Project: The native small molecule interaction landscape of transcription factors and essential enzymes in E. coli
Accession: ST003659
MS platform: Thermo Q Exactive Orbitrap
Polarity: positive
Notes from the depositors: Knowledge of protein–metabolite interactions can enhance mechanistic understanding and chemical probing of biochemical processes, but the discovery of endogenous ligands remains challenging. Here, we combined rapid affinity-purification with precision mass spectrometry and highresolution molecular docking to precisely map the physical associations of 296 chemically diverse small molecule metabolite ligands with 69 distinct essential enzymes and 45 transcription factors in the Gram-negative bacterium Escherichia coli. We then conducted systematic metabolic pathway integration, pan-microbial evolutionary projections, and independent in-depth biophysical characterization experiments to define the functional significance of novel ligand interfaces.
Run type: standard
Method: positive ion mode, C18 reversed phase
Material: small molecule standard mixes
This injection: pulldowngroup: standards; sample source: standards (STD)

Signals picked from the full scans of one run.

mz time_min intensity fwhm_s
403.968 1.34 4.7e4 6
397.963 1.34 4.6e4 7
439.843 1.34 4.3e4 138
256.906 1.34 3.9e4 61
387.042 1.34 3.8e4 5
327.900 1.34 3.7e4 19
512.751 1.34 3.6e4 28
186.936 1.34 3.4e4 79
435.811 1.34 2.9e4 8
263.866 1.34 2.8e4 77
159.013 1.35 2.0e5 117
177.957 1.35 1.1e5 85
426.798 1.35 1.1e5 66
429.944 1.35 8.8e4 9
496.712 1.35 8.6e4 84
276.873 1.35 5.6e4 67
248.879 1.35 4.9e4 74
491.896 1.35 4.3e4 7
174.961 1.35 3.4e4 22
309.900 1.35 2.8e4 6
174.196 1.35 2.4e4 8
464.722 1.35 2.2e4 4
183.912 1.37 5.5e4 91
371.772 1.37 4.7e4 99
418.810 1.37 3.0e4 25
303.905 1.37 2.5e4 7
388.887 1.39 4.3e4 65
260.878 1.39 3.9e4 67
179.000 1.39 3.3e4 131
348.804 1.39 3.1e4 50
188.924 1.39 2.8e4 7
310.908 1.39 1.9e4 4
180.888 1.40 1.7e5 89
357.158 1.40 1.7e5 14
422.803 1.40 1.1e5 111
391.824 1.40 3.4e4 72
200.851 1.40 2.7e4 40
337.131 1.42 8.2e4 11
299.295 1.42 3.6e4 84
420.809 1.42 2.7e4 44
329.163 1.44 3.6e4 6
286.879 1.44 3.3e4 43
231.040 1.44 3.2e4 47
191.118 1.45 3.5e5 8
157.680 1.45 3.2e5 9
172.989 1.45 2.0e5 58
181.079 1.45 1.5e5 8
165.102 1.45 1.5e5 8
177.102 1.45 1.3e5 8
170.063 1.45 9.9e4 8
231.970 1.45 6.0e4 136
377.070 1.45 5.7e4 10
200.985 1.45 5.6e4 5
202.964 1.45 5.6e4 73
164.094 1.45 5.2e4 7
178.032 1.45 5.0e4 7
264.912 1.45 4.7e4 37
156.623 1.45 4.4e4 8
251.004 1.45 4.2e4 5
188.877 1.45 3.9e4 25
178.110 1.45 3.9e4 6
189.033 1.45 3.8e4 6
153.037 1.45 3.3e4 5
379.069 1.45 2.8e4 5
344.899 1.47 4.1e5 6
362.909 1.47 3.4e5 6
343.011 1.47 2.5e5 4
205.029 1.47 2.3e5 6
242.979 1.47 2.3e5 6
215.013 1.47 2.2e5 6
276.983 1.47 1.9e5 5
304.954 1.47 1.9e5 6
233.024 1.47 1.9e5 6
332.949 1.47 1.1e5 6
232.993 1.47 1.0e5 6
193.056 1.47 8.8e4 8
201.007 1.47 8.6e4 5
234.946 1.47 8.0e4 5
167.064 1.47 7.8e4 9
174.990 1.47 6.9e4 6
192.048 1.47 6.6e4 8
200.969 1.47 6.3e4 6
195.982 1.47 5.9e4 5
229.002 1.47 5.7e4 5
223.090 1.47 5.6e4 8
352.882 1.47 5.3e4 4
375.918 1.47 4.9e4 4
342.903 1.47 4.8e4 4
265.032 1.47 4.7e4 4
316.903 1.47 4.6e4 5
163.086 1.47 4.4e4 6
404.878 1.47 4.2e4 4
422.912 1.47 4.1e4 4
175.055 1.47 4.1e4 5
193.065 1.47 4.1e4 6
243.977 1.47 4.1e4 5
432.873 1.47 4.0e4 5
328.926 1.47 3.8e4 4
360.914 1.47 3.8e4 4
232.974 1.47 3.7e4 137
